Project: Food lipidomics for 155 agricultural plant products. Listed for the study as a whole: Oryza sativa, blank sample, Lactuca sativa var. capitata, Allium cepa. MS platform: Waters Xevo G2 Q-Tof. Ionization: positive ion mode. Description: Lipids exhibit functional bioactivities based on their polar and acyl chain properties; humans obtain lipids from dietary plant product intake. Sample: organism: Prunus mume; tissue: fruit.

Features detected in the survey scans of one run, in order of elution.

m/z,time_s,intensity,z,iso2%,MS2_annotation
600.5530,323,3.5e3,-,-,
607.4679,323,2.1e3,1,23,
551.5015,324,1.3e5,1,8,
614.5650,324,4.7e3,1,7,
627.5684,324,3.5e3,-,-,
1155.0501,324,2.0e3,-,-,
612.5549,325,1.1e4,1,-,DG 34:1; C37H70O5 [M+NH4]+
613.5523,325,4.5e3,-,-,
601.5486,325,1.7e3,-,-,
818.6499,325,1.5e3,-,-,
826.6736,327,2.9e4,1,-,
808.6644,327,6.7e3,1,-,
848.6535,327,4.5e3,1,-,
639.6077,327,4.3e3,-,-,
668.6154,327,4.2e3,-,-,
535.4274,327,3.6e3,1,-,
552.4311,328,6.3e3,1,11,
846.7048,328,2.1e3,1,-,
545.5078,328,1.7e3,-,-,
553.4322,329,2.8e3,1,-,
840.6687,330,6.8e3,1,-,
577.5158,330,5.2e3,1,13,
858.6995,331,3.4e4,1,17,C49H95NO10 [M+H]+
880.6831,331,4.2e3,1,24,
696.6465,331,3.5e3,1,14,
391.2843,332,1.6e3,-,-,
852.6642,332,5.0e3,1,-,
800.6128,333,3.8e3,1,-,
638.5688,334,1.4e4,1,-,DG 36:2; C39H72O5 [M+NH4]+
852.6683,334,4.4e3,1,-,
758.5552,334,2.3e3,-,-,
680.6128,334,1.6e3,-,-,
533.4580,335,2.9e3,1,-,
801.6094,336,1.5e3,-,-,
640.6188,337,6.3e3,1,-,
593.5954,338,5.1e3,1,-,
670.6411,338,1.9e3,1,12,
859.6393,339,3.9e3,1,17,
670.6288,339,2.2e3,-,-,
943.5561,339,1.9e3,1,72,
